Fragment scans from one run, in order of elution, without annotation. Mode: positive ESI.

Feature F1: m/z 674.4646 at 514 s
>40%: [184.074]
10-40%: [155.117; 255.123; 267.126; 323.187; 415.172]
<10%: [98.989; 125.065; 138.058; 196.109; 207.098; 238.164; 264.270; 265.270; 324.187; 352.180; 365.198; 375.170; 433.182; 471.226; 489.244; 577.531]

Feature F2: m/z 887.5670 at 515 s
>40%: [184.074; 627.534]
10-40%: [283.021; 341.307; 342.310; 628.538; 629.545]
<10%: [117.072; 135.118; 185.078; 186.141; 203.176; 267.269; 287.227; 339.296; 358.320; 361.274; 395.310; 553.258; 630.554; 883.749; 884.745]

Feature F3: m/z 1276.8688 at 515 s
>40%: [184.073; 744.591; 746.603; 747.609]
10-40%: [745.593]
<10%: [185.078; 603.537; 720.591; 742.580; 743.575; 744.848; 748.603; 749.621; 758.572; 759.566; 760.587; 780.556; 784.571; 788.606]

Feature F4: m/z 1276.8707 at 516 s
>40%: [744.589; 746.604; 747.609]
10-40%: [184.074; 745.591; 748.610]
<10%: [186.083; 720.584; 742.573; 743.580; 746.755; 747.710; 749.584; 758.562; 792.583]

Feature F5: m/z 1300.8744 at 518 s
>40%: [770.605; 771.611; 772.621]
10-40%: [184.073; 766.565; 767.579; 768.586; 769.583; 773.624]
<10%: [390.217; 742.584; 744.602; 746.598; 758.574; 770.486; 770.831; 774.618; 784.573; 785.600; 788.602; 792.587; 806.568]

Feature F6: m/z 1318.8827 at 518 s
>40%: [784.584; 786.599; 788.616]
10-40%: [184.071; 758.584; 785.595; 787.606; 789.620; 790.607; 792.594]
<10%: [187.082; 730.490; 759.566; 766.577; 768.573; 783.572; 784.679; 786.732; 788.694; 789.553; 793.598; 794.605]

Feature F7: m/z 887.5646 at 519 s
>40%: [184.073; 627.531]
10-40%: [341.303; 628.539; 629.539]
<10%: [165.133; 180.100; 185.077; 203.174; 242.198; 264.272; 269.229; 283.023; 342.308; 361.273; 439.189; 549.553; 625.506; 630.570; 702.544; 884.752; 885.553]

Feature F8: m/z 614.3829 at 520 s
>40%: [138.054; 168.065; 204.089; 264.268]
10-40%: [126.054; 144.064; 186.073; 265.271; 282.281; 366.139; 367.137; 502.498; 520.506; 521.509; 611.412; 612.459]
<10%: [101.060; 186.102; 195.129; 490.492; 503.501; 522.503]

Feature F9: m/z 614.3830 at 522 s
>40%: [138.055; 204.085; 264.267; 520.506]
10-40%: [126.055; 144.067; 168.066; 186.074; 247.240; 265.266; 366.141; 502.505; 521.516]
<10%: [98.065; 139.060; 251.088; 283.154; 283.273; 311.143; 491.510; 503.504; 504.514]

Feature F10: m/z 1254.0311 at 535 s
>40%: [184.074; 784.579; 785.585; 786.602; 788.615]
10-40%: [185.077; 366.144; 744.594; 787.607; 789.613; 810.596]
<10%: [446.350; 742.588; 745.598; 746.620; 766.562; 769.606; 772.633; 781.563; 790.617; 808.575; 811.618]

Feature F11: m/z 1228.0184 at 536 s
>40%: [758.571; 760.581; 761.590]
10-40%: [184.074; 366.141; 759.573; 762.590]
<10%: [168.068; 186.078; 361.274; 367.146; 718.585; 742.581; 744.599; 760.713; 763.612; 764.539; 766.579; 768.586; 783.555; 808.586; 818.594]

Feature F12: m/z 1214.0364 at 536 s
>40%: [184.073; 744.590; 745.593; 746.604]
10-40%: [747.602; 782.545]
<10%: [185.077; 468.446; 469.447; 741.557; 742.565; 748.602; 749.603; 768.579; 770.594; 772.619; 780.562; 782.589; 783.582; 785.564; 809.575; 810.594]

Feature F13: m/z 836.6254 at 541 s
>40%: [184.073]
10-40%: [185.076; 834.597]
<10%: [146.983; 186.075; 269.224; 361.274; 363.286; 577.519; 650.524; 651.528; 653.546; 655.559; 656.562; 696.627; 697.644; 775.518; 777.542; 832.587; 833.582; 833.696; 836.613]

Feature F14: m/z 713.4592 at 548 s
>40%: [184.073]
10-40%: [259.168; 323.146; 337.275; 339.290]
<10%: [95.085; 149.062; 191.138; 215.121; 231.087; 280.296; 291.233; 357.127; 378.278; 379.210; 415.179; 424.311; 471.206; 490.220; 528.264; 577.527; 710.533]

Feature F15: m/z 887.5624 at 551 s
>40%: [184.072; 627.532; 628.532]
10-40%: [185.077; 341.303; 629.547; 884.745; 885.750]
<10%: [152.117; 157.096; 176.123; 186.072; 203.183; 269.221; 283.017; 522.284; 625.555; 631.569; 851.619; 852.496; 883.728; 885.522]

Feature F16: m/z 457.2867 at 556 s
>40%: [345.158; 401.223]
10-40%: [289.100; 346.164; 403.231]
<10%: [124.044; 140.982; 147.110; 163.117; 175.143; 178.092; 187.150; 223.096; 243.212; 267.119; 290.099; 347.168; 402.227; 455.318]

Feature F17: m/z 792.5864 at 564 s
>40%: [184.073]
10-40%: [185.077; 605.548]
<10%: [124.999; 146.982; 186.078; 606.552; 607.556; 733.513; 735.530; 736.529; 788.610; 789.614; 790.611; 792.585]

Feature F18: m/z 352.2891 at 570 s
>40%: [184.073; 264.267]
10-40%: [265.270]
<10%: [86.097; 97.094; 104.106; 109.102; 109.124; 121.115; 124.999; 132.099; 135.116; 179.143; 185.077; 193.140; 208.212; 236.236; 244.880; 256.310; 264.234; 291.116; 295.156]

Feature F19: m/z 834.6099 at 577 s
>40%: [184.073]
10-40%: [185.073; 832.580]
<10%: [207.997; 269.225; 361.273; 363.291; 389.304; 389.376; 472.356; 649.515; 650.522; 650.578; 651.577; 652.596; 771.524; 774.583; 775.529; 777.535; 830.700; 831.705; 832.711]

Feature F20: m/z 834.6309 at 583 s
>40%: [184.074]
10-40%: [146.982; 185.077; 832.583]
<10%: [109.101; 186.077; 361.279; 362.283; 363.292; 474.367; 649.521; 650.516; 651.523; 693.621; 773.507; 774.522; 774.569; 775.569; 776.580; 830.700; 831.706; 832.693]

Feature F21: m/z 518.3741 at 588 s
>40%: [361.191]
10-40%: [305.130; 362.192; 417.256]
<10%: [95.090; 137.057; 139.119; 184.074; 235.175; 241.063; 249.035; 249.068; 250.071; 306.133; 362.238; 363.202; 404.241; 418.260; 419.267; 473.323; 474.332; 516.423]

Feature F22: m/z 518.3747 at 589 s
>40%: [305.130; 361.192]
10-40%: [184.074; 249.067; 362.194; 417.255; 418.259; 473.321]
<10%: [137.101; 163.074; 199.015; 206.196; 250.072; 306.125; 347.257; 355.081; 361.140; 363.189; 385.187; 419.256; 435.292; 515.434]

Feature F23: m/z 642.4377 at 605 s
>40%: [119.086]
10-40%: [129.054; 211.203]
<10%: [97.062; 109.100; 120.087; 187.148; 193.206; 227.092; 233.194; 284.267; 313.161; 333.320; 473.401; 477.453; 513.510; 591.320; 625.408; 639.304; 639.594; 639.631; 640.600]

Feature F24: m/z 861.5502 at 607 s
>40%: [184.072; 415.174; 471.235; 527.300]
10-40%: [185.075; 416.178; 472.242; 528.302; 563.227; 581.235; 582.242; 619.292; 637.301; 675.349; 731.416]
<10%: [473.244; 564.227; 583.365; 620.292; 638.299; 676.359; 858.734]

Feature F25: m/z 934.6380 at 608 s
>40%: [415.176; 471.240; 527.298; 581.245; 637.300; 693.358; 749.426]
10-40%: [259.169; 416.176; 472.239; 528.308; 563.225; 582.241; 583.365; 619.291; 638.302; 639.423; 675.351; 694.368; 731.409; 750.433; 934.634]

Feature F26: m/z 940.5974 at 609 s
>40%: [940.596]
<10%: [184.074; 397.142; 415.179; 469.255; 527.300; 528.305; 563.216; 568.351; 583.357; 639.307; 676.363; 694.364; 733.429; 751.430; 752.447; 769.583; 878.737; 937.360; 937.564; 937.609; 938.589]

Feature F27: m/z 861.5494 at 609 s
>40%: [184.072]
10-40%: [415.172; 471.240; 527.299; 528.307]
<10%: [185.076; 186.080; 389.308; 472.234; 520.501; 563.227; 564.229; 581.241; 603.538; 619.293; 799.529; 802.547; 857.716; 858.590; 858.725; 859.635; 859.725]

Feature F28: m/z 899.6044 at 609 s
>40%: [184.072]
10-40%: [219.173; 841.604; 843.615; 899.604]
<10%: [146.983; 196.070; 215.125; 220.175; 361.291; 681.493; 695.641; 715.591; 717.628; 725.776; 764.557; 784.571; 837.566; 839.584; 840.609; 881.516; 896.674]

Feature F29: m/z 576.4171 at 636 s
>40%: [363.171]
10-40%: [307.108; 364.176; 419.234; 420.236; 475.297]
<10%: [125.097; 165.085; 178.122; 191.111; 211.132; 251.048; 263.125; 307.158; 308.114; 381.177; 417.343; 421.235; 476.299; 520.356; 573.490; 574.457]

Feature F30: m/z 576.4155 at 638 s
>40%: [363.173; 419.234]
10-40%: [307.108; 364.172; 420.234; 475.297]
<10%: [99.075; 109.107; 124.086; 141.094; 149.095; 251.050; 252.066; 275.128; 279.149; 308.113; 309.113; 365.184; 419.331; 461.341; 476.303; 574.493]

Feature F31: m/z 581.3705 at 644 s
>40%: [581.374]
10-40%: [282.278]
<10%: [111.087; 123.041; 131.066; 132.100; 137.057; 169.083; 179.069; 201.046; 219.142; 233.150; 263.126; 281.289; 281.310; 283.260; 309.172; 335.193; 433.397; 445.260; 457.421; 538.532]

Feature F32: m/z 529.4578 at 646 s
>40%: [529.457]
10-40%: [185.115; 253.134; 527.446]
<10%: [105.068; 109.103; 110.074; 121.065; 123.119; 145.101; 146.119; 151.157; 152.087; 153.054; 234.128; 235.223; 273.996; 309.171; 363.182; 398.378; 417.376; 477.421]

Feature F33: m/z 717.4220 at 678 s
>40%: [184.073]
10-40%: [497.275; 498.282]
<10%: [125.001; 151.112; 185.076; 363.171; 441.209; 499.280; 655.473; 714.529; 715.538; 717.423]

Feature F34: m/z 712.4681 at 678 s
>40%: [193.160; 363.170; 419.231]
10-40%: [151.114; 165.090; 188.118; 194.161; 221.155; 267.114; 364.173; 475.294; 509.492; 655.466; 656.461]
<10%: [152.114; 255.126; 307.111; 309.113; 337.273; 420.242; 497.274; 531.469]

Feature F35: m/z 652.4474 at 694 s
>40%: [495.266; 551.326; 607.389]
10-40%: [264.263; 439.202; 496.275; 552.334; 608.395]
<10%: [123.040; 165.089; 195.170; 251.122; 262.251; 279.127; 281.148; 285.298; 295.149; 383.132; 384.140; 496.842; 552.410; 649.447]

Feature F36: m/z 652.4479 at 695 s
>40%: [495.263; 551.332; 552.328; 607.391]
10-40%: [265.266; 439.196; 496.273; 608.411; 649.464]
<10%: [162.142; 163.152; 194.090; 293.174; 307.230; 347.147; 363.184; 440.202; 442.305; 465.197; 551.242; 632.647; 650.475]

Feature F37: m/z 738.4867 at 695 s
>40%: [184.074]
10-40%: [146.982; 537.524; 551.326; 683.492]
<10%: [121.007; 123.041; 130.159; 157.086; 163.118; 164.008; 361.263; 495.257; 496.268; 533.489; 557.485; 559.509; 607.394; 608.387; 679.458; 681.492; 735.576]

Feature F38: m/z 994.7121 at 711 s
>40%: [992.699; 994.714]
<10%: [123.041; 179.061; 291.197; 349.190; 399.193; 408.167; 409.205; 409.232; 412.172; 413.218; 418.296; 538.258; 629.208; 657.542; 709.529; 768.596; 769.382; 794.563; 808.850; 812.635]

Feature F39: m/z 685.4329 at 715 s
>40%: [685.434]
<10%: [118.088; 124.999; 155.110; 177.173; 184.075; 195.095; 197.072; 291.266; 293.135; 299.282; 311.145; 337.131; 338.204; 365.161; 367.163; 423.233; 468.230; 598.583; 600.472; 665.494; 665.975]

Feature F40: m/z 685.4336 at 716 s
>40%: [685.433]
<10%: [109.110; 125.022; 135.117; 139.037; 195.098; 205.081; 212.056; 219.211; 234.079; 251.125; 255.113; 255.157; 273.091; 310.174; 311.138; 339.160; 369.184; 421.197; 623.356; 627.533; 683.598]

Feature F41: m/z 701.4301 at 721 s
>40%: [184.074; 645.369]
10-40%: [646.370]
<10%: [95.087; 121.102; 123.042; 124.997; 177.087; 185.079; 228.145; 246.161; 255.117; 279.269; 337.272; 339.287; 340.298; 364.257; 439.216; 497.270; 589.313; 647.372; 701.430]

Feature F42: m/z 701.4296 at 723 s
>40%: [184.073; 645.367]
10-40%: [339.288; 646.369]
<10%: [107.088; 123.040; 185.076; 223.060; 228.145; 229.156; 235.135; 279.266; 313.272; 337.271; 340.291; 364.259; 439.199; 496.275; 497.277; 647.367; 663.384; 701.427]

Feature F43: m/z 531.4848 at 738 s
>40%: [531.487]
10-40%: [283.266; 529.421]
<10%: [85.027; 121.063; 123.121; 165.048; 169.041; 198.189; 201.086; 210.183; 211.137; 224.098; 233.111; 233.162; 253.102; 282.081; 329.164; 337.238; 351.188; 471.376; 475.343]

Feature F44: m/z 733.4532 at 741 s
>40%: [184.073; 497.277; 733.456]
10-40%: [339.287; 498.278]
<10%: [121.096; 145.104; 164.013; 179.177; 185.075; 186.082; 205.124; 219.090; 228.074; 291.122; 340.289; 389.159; 392.298; 399.235; 441.213; 499.284; 731.412]

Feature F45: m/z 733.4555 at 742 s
>40%: [184.072; 497.278; 733.456]
10-40%: [339.288; 498.282]
<10%: [124.084; 184.043; 185.074; 223.090; 237.183; 251.129; 259.170; 261.038; 364.182; 392.295; 420.237; 441.213; 442.208; 474.380; 499.285; 592.572; 731.545]

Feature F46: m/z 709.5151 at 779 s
>40%: [184.075; 495.266; 551.328; 607.393; 608.399; 663.453]
10-40%: [367.176; 439.204; 496.271; 552.326; 609.390; 664.452; 665.461]
<10%: [109.064; 121.102; 185.074; 203.190; 223.094; 253.136; 435.361; 445.284; 553.330]

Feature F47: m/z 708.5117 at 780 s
>40%: [184.073; 495.267; 551.327; 607.389; 608.395; 663.453; 664.452]
10-40%: [496.271; 552.330; 665.458]
<10%: [223.120; 270.155; 288.160; 383.142; 439.205; 440.209; 441.207; 497.272; 553.341; 609.394; 706.495; 708.511]

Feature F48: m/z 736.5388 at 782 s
>40%: [184.073]
10-40%: [185.075; 551.326; 663.457]
<10%: [86.097; 164.009; 189.163; 363.260; 419.222; 426.222; 495.264; 575.494; 597.496; 607.397; 608.390; 665.435; 667.520; 668.534; 681.490; 734.473; 734.581; 736.534]

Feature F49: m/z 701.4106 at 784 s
>40%: [184.072; 685.431]
10-40%: [686.436; 701.407]
<10%: [86.095; 123.084; 135.125; 184.133; 185.076; 247.244; 259.242; 265.245; 283.146; 294.298; 337.271; 338.277; 339.281; 364.254; 559.519; 563.532; 605.563; 686.370]

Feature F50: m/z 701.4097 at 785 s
>40%: [184.074; 685.437]
10-40%: [337.272; 686.441; 701.408]
<10%: [86.097; 121.104; 125.034; 135.117; 181.127; 184.118; 185.056; 186.084; 300.071; 313.265; 325.205; 339.292; 340.291; 459.390; 464.271; 563.533; 685.526]

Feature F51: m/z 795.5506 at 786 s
>40%: [184.073]
10-40%: [551.330; 607.392; 608.396; 663.455; 664.455]
<10%: [86.095; 130.160; 131.164; 132.101; 137.105; 146.983; 185.078; 495.261; 552.330; 553.334; 609.400; 733.512; 735.539; 736.535; 737.549; 792.570]

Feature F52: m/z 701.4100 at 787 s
>40%: [184.074]
10-40%: [339.290; 685.435; 701.413]
<10%: [98.983; 123.117; 124.998; 153.129; 185.076; 265.253; 266.281; 337.273; 338.277; 340.286; 364.265; 439.207; 561.534; 562.518; 563.540; 686.433; 686.506; 687.452]

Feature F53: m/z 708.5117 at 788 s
>40%: [184.073; 495.265; 551.328; 552.330; 607.390; 663.454]
10-40%: [185.075; 496.269; 608.395; 609.400; 664.458]
<10%: [86.099; 125.000; 184.114; 186.081; 439.202; 440.207; 497.270; 553.334; 608.477; 665.459; 706.536]

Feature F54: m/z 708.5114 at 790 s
>40%: [184.073]
10-40%: [495.266; 551.331; 607.390; 608.393; 663.453; 664.459]
<10%: [185.078; 186.079; 302.190; 439.199; 440.192; 496.269; 552.335; 553.345; 609.402; 665.450; 686.425; 689.432; 706.531; 708.518]

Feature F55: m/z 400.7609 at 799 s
>40%: [184.072; 335.165]
10-40%: [86.095; 124.995; 146.118; 237.999; 256.002; 274.005; 336.170; 353.174; 355.194]
<10%: [138.989; 172.136; 226.939; 255.067; 256.039; 311.302; 319.154; 333.148; 337.175; 354.196; 370.248]

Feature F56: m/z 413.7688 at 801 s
>40%: [184.073; 335.167]
10-40%: [86.095; 125.000; 173.131; 179.035; 189.004; 193.051; 251.976; 252.958; 256.003; 283.100; 311.038; 312.033; 330.042; 333.146; 335.201; 339.158; 347.181; 355.191; 356.367; 357.224]

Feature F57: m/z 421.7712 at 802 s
>40%: [184.071; 335.172; 337.186; 339.222; 355.193]
10-40%: [147.110; 195.924; 213.959; 227.055; 231.963; 255.993; 313.208; 321.211; 330.032; 331.131; 333.156; 353.185; 356.212; 357.245; 361.203; 378.250; 407.104]

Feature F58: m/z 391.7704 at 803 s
>40%: [337.203]
10-40%: [104.106; 124.997; 184.072; 198.968; 216.978; 240.031; 264.272; 298.091; 303.187; 307.142; 319.195; 321.212; 327.165; 331.219; 338.204; 339.218; 340.223; 355.219; 357.244; 362.262; 380.271]

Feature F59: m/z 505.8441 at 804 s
>40%: [264.268; 505.842]
10-40%: [213.003; 261.032; 282.283; 285.031; 362.289; 382.092; 386.730; 424.813; 425.317; 426.322; 448.348; 496.840]
<10%: [97.030; 181.083; 201.006; 237.028; 252.284; 367.382; 441.730; 480.494]

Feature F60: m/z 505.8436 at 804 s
>40%: [264.268; 505.844]
10-40%: [177.005; 189.003; 237.031; 265.266; 279.041; 282.274; 286.030; 321.045; 352.794; 363.279; 381.067; 416.316]
<10%: [203.023; 247.010; 261.022; 319.033; 346.804; 424.821; 425.310; 496.860]

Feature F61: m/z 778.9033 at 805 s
>40%: [184.071; 387.291; 633.358; 633.854]
10-40%: [337.268; 361.276; 385.271; 389.300; 390.303; 392.288; 418.310; 591.570; 592.578; 605.547; 624.352; 634.348; 638.559; 639.579; 695.175; 775.645; 776.646; 778.907]

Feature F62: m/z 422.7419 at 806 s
>40%: [124.998; 321.210; 335.166; 337.179; 339.216; 355.193]
10-40%: [163.016; 181.025; 187.003; 247.240; 283.974; 295.959; 331.216; 333.146; 336.174; 341.232; 343.194; 344.197; 353.169; 356.191; 367.251; 387.222]

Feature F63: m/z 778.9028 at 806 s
>40%: [184.071; 361.279; 387.289; 633.353; 775.641]
10-40%: [185.077; 264.266; 389.308; 392.289; 520.509; 591.570; 592.586; 624.344; 633.855; 634.370; 637.555; 638.568; 639.562; 695.186; 769.900; 776.644; 778.891]

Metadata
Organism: Homo sapiens
Acquired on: maXis
Extract: ethyl acetate and methanol
Method: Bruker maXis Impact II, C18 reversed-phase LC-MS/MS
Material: sputum
Clinical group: cystic fibrosis
Study: Longitudinal CF Sputum Samples
